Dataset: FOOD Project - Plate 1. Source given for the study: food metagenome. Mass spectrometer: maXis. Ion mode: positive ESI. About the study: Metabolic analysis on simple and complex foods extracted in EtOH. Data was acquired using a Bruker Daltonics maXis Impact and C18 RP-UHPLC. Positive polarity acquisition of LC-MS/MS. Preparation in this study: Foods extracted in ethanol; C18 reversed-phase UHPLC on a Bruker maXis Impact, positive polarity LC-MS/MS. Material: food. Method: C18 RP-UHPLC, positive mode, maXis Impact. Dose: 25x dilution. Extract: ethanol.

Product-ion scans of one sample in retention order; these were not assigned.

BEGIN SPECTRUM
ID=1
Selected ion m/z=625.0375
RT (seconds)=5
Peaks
477.989 | 4
540.005 | 10
558.017 | 4
622.029 | 100
623.032 | 17
END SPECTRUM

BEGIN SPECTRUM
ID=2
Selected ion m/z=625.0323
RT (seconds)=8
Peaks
477.989 | 4
540.006 | 10
558.017 | 4
622.029 | 100
623.032 | 18
END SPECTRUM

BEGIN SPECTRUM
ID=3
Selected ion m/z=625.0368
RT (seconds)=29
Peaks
477.989 | 4
540.006 | 11
558.017 | 4
622.029 | 100
623.032 | 17
END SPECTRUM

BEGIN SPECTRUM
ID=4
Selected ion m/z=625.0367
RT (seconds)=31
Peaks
477.990 | 4
540.006 | 10
558.017 | 3
622.030 | 100
623.032 | 18
END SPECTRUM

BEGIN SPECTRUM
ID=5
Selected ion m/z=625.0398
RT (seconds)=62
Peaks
477.989 | 4
540.006 | 10
558.016 | 3
622.029 | 100
623.032 | 18
END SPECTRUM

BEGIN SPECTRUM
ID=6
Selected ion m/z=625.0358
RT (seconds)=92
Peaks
477.989 | 4
540.006 | 10
558.017 | 3
622.029 | 100
623.032 | 18
END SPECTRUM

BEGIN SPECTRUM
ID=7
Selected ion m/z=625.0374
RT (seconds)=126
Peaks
477.989 | 4
540.006 | 11
558.016 | 4
622.029 | 100
623.032 | 17
END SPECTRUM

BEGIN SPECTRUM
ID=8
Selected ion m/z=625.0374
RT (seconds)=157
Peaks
477.989 | 4
540.006 | 11
558.017 | 4
622.029 | 100
623.032 | 18
END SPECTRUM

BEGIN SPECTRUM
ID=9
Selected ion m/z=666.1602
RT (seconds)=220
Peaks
130.050 | 18
163.039 | 100
164.043 | 8
180.065 | 4
209.029 | 6
237.021 | 17
255.033 | 7
287.058 | 10
309.033 | 5
312.052 | 8
358.063 | 8
375.084 | 34
376.088 | 9
383.089 | 9
429.094 | 6
504.130 | 13
505.130 | 6
591.129 | 8
592.147 | 4
621.947 | 5
622.028 | 85
623.018 | 9
END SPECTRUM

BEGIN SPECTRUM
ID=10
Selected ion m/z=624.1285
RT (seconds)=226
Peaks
271.060 | 4
477.990 | 4
540.006 | 10
558.016 | 4
622.029 | 100
END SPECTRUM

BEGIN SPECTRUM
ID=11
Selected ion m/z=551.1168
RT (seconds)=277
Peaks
135.044 | 14
139.039 | 31
145.029 | 17
147.040 | 3
150.030 | 3
153.055 | 25
163.039 | 13
173.024 | 6
177.055 | 100
178.056 | 12
181.051 | 14
193.048 | 4
210.052 | 4
265.053 | 4
293.042 | 6
294.053 | 13
295.058 | 12
321.038 | 18
322.046 | 7
339.052 | 4
381.121 | 8
519.094 | 4
END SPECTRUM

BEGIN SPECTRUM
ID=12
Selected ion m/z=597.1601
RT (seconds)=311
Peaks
137.024 | 7
139.039 | 13
153.054 | 12
163.039 | 33
173.022 | 7
181.047 | 19
189.018 | 22
193.050 | 19
217.049 | 13
237.076 | 17
238.084 | 41
293.044 | 42
294.052 | 22
295.060 | 22
321.041 | 21
322.041 | 8
325.069 | 8
353.065 | 34
354.073 | 7
367.082 | 20
399.108 | 100
400.113 | 22
END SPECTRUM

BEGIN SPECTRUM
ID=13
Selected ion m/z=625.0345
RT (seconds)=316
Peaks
477.989 | 4
540.006 | 10
558.016 | 4
622.029 | 100
623.032 | 18
END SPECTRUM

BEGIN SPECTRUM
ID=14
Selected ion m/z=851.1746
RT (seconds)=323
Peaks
135.045 | 7
139.038 | 14
163.039 | 100
164.044 | 6
181.049 | 15
293.047 | 14
294.052 | 29
295.060 | 17
311.060 | 8
312.066 | 36
313.074 | 7
371.072 | 6
455.075 | 11
473.090 | 29
474.090 | 8
491.099 | 44
492.104 | 63
493.107 | 21
653.131 | 53
654.133 | 30
655.140 | 7
671.145 | 5
END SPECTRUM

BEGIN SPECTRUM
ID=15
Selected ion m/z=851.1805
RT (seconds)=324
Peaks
135.045 | 9
139.039 | 6
163.039 | 100
164.043 | 10
180.040 | 5
181.050 | 11
283.056 | 5
293.043 | 12
294.052 | 20
295.062 | 14
296.065 | 5
312.062 | 46
313.067 | 9
455.073 | 9
473.089 | 22
474.095 | 7
491.097 | 35
492.104 | 66
493.109 | 15
494.113 | 5
653.128 | 37
654.134 | 28
END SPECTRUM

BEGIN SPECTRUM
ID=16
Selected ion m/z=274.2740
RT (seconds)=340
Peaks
88.078 | 9
106.087 | 9
254.246 | 12
255.256 | 5
256.266 | 20
274.273 | 100
END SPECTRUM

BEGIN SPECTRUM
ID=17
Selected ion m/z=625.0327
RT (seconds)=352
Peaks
477.988 | 4
540.006 | 10
558.017 | 3
622.029 | 100
623.032 | 18
END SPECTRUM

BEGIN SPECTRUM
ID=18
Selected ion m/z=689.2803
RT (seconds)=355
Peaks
287.050 | 3
555.183 | 3
658.270 | 3
674.258 | 8
675.262 | 4
689.283 | 100
END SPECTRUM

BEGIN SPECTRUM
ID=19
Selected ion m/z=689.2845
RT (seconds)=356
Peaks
556.205 | 4
602.017 | 2
622.025 | 3
657.257 | 7
658.266 | 17
659.270 | 14
660.270 | 4
671.264 | 12
672.276 | 4
673.265 | 3
674.284 | 3
689.282 | 100
END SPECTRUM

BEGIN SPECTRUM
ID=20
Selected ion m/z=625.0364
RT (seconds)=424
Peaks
477.989 | 4
540.006 | 10
558.016 | 4
622.029 | 100
623.032 | 18
END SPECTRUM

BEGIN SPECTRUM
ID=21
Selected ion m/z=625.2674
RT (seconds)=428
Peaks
477.989 | 5
540.006 | 12
558.016 | 4
622.029 | 100
623.032 | 26
END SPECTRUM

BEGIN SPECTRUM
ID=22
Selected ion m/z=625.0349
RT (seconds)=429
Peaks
477.989 | 4
540.006 | 10
558.016 | 4
622.029 | 100
623.032 | 18
END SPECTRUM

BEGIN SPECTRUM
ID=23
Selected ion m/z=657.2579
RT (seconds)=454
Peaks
441.193 | 3
468.169 | 4
469.175 | 4
496.175 | 3
497.182 | 3
569.243 | 28
570.241 | 15
571.241 | 10
597.233 | 100
598.238 | 59
599.236 | 34
600.242 | 6
601.267 | 4
623.263 | 3
629.265 | 10
630.257 | 5
657.260 | 25
END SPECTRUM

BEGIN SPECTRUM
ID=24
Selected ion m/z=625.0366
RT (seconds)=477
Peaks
477.989 | 4
540.006 | 10
558.016 | 4
622.029 | 100
623.032 | 18
END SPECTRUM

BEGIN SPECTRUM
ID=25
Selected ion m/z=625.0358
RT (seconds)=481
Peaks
477.990 | 4
540.007 | 11
558.018 | 4
622.030 | 100
623.032 | 17
END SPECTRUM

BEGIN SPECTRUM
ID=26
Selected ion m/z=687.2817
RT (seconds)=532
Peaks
541.185 | 4
556.207 | 7
557.213 | 4
656.267 | 8
657.263 | 14
687.278 | 100
END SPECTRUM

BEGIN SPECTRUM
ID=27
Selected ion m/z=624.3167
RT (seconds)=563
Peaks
477.990 | 3
540.006 | 10
558.016 | 3
561.286 | 9
562.290 | 4
621.308 | 41
622.029 | 100
622.312 | 20
END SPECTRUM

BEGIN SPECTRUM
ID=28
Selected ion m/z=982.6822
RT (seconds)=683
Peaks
283.261 | 23
284.266 | 6
311.301 | 14
982.691 | 100
END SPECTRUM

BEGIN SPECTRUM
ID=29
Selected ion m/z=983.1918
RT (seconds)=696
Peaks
283.265 | 25
284.266 | 6
311.298 | 17
312.305 | 5
983.188 | 100
END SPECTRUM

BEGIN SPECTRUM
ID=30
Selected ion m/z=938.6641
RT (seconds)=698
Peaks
239.230 | 5
283.263 | 21
284.271 | 9
311.293 | 6
312.298 | 9
938.661 | 100
END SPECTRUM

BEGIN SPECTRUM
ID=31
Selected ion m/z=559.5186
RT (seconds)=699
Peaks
559.365 | 2
559.421 | 3
559.519 | 100
END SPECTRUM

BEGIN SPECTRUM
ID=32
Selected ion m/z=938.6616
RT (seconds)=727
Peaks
90.978 | 6
158.967 | 9
226.950 | 21
270.973 | 7
283.262 | 41
284.269 | 6
311.295 | 28
362.926 | 7
430.915 | 8
498.901 | 6
938.665 | 100
END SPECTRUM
